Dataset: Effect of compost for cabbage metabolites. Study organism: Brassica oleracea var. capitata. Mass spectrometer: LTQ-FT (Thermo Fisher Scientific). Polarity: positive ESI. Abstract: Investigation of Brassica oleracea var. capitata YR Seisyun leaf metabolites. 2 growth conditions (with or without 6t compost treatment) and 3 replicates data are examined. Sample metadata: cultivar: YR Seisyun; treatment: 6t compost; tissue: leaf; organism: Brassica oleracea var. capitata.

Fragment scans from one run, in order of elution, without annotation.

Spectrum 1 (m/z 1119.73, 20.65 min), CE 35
strong (>30%): 1057.25 1011.59 1079.54 793.81
medium (5-30%): 875.43 1024.79 656.83 1071.25 816.71 1031.71 602.83 722.77 1101.82

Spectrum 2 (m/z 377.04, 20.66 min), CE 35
strong (>30%): 308.98 308.08

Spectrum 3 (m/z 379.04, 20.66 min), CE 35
strong (>30%): 310.99 309.97

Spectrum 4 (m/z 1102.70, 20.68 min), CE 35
strong (>30%): 665.28 666.31 647.32
medium (5-30%): 1084.61 485.32 1083.61 1044.48 486.34 648.27 1043.37 607.36 892.47 891.50 608.40 971.49
weak (<5%): 339.32 988.51 745.35

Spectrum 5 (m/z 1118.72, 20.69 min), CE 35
strong (>30%): 1084.76 893.28 1050.41
medium (5-30%): 939.53 862.48 866.61 1085.87 795.26 950.05

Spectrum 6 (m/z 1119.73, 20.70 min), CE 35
strong (>30%): 895.06 828.50 1100.88 453.87 1102.01 1090.37 353.02 704.51
medium (5-30%): 923.37

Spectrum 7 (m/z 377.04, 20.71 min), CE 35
strong (>30%): 308.98 308.00

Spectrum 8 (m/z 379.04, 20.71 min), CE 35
strong (>30%): 311.03 310.13

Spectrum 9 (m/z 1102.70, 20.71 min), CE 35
strong (>30%): 665.27 666.32 1084.49
medium (5-30%): 647.23 485.31 1044.45 648.25 486.26 1083.48 1043.42 892.45 607.30 339.19 891.54 608.33 893.29 971.42
weak (<5%): 970.50

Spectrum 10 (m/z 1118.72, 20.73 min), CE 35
strong (>30%): 1100.88 581.51
medium (5-30%): 465.72 767.40

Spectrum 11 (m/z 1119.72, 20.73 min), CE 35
strong (>30%): 642.12 1006.97 1000.15 775.09 957.29 719.59 553.19 894.72 1039.92
medium (5-30%): 1061.80 611.14 436.37 982.41 921.31 1087.14

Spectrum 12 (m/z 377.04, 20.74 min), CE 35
strong (>30%): 309.02 308.03

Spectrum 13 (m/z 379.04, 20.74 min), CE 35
strong (>30%): 310.92
medium (5-30%): 309.92

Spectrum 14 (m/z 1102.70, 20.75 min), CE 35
strong (>30%): 665.25 666.26 1084.56
medium (5-30%): 647.24 485.29 648.18 1044.40 486.23 1083.68 607.24 892.45 339.23 1043.40 891.59 971.59 608.42 504.31 487.22

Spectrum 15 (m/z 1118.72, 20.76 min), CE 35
strong (>30%): 1041.21 894.04 1054.06 989.13

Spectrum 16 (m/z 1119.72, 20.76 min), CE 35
strong (>30%): 1102.15 989.34 1071.17 1101.34 785.52 1100.60 895.51 510.97 534.53 1008.74 941.73 894.42

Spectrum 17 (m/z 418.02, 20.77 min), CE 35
strong (>30%): 339.00
medium (5-30%): 288.98

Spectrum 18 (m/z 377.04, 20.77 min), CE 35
strong (>30%): 309.01
medium (5-30%): 308.00

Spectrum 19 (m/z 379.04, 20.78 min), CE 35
strong (>30%): 310.98
medium (5-30%): 310.01

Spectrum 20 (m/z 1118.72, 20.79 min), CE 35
strong (>30%): 1092.02 957.23 1041.91 682.73 1042.83

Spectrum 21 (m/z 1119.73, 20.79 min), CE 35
strong (>30%): 1101.40 1004.37 1038.48 798.34 1058.50 1063.25 554.49 649.55 966.12 1083.25
medium (5-30%): 1102.54 1025.32

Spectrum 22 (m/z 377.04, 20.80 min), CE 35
strong (>30%): 309.00 308.00

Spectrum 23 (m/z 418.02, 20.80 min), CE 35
strong (>30%): 339.03
medium (5-30%): 288.92

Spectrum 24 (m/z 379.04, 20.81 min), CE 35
strong (>30%): 310.97 310.00

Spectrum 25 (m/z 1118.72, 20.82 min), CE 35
strong (>30%): 1048.86 959.85 684.45 607.52 1060.31
medium (5-30%): 894.28 696.30 708.03

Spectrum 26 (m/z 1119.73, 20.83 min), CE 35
strong (>30%): 863.16 923.73 776.00 963.17 1067.38
medium (5-30%): 1087.35 792.13 895.07 579.37

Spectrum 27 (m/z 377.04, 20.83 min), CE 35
strong (>30%): 309.03 308.01

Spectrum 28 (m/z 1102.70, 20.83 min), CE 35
strong (>30%): 665.26 666.29 1084.60 647.26
medium (5-30%): 485.33 648.30 1044.40 486.30 1083.55 892.39 607.17 1043.41 893.36 504.35 339.26 608.32 971.40 746.23

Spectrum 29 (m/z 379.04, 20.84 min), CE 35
strong (>30%): 310.97 309.95

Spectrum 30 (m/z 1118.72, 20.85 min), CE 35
strong (>30%): 1026.38 410.09 1051.03 809.73 671.15 1101.76 954.58
medium (5-30%): 769.44 1100.18
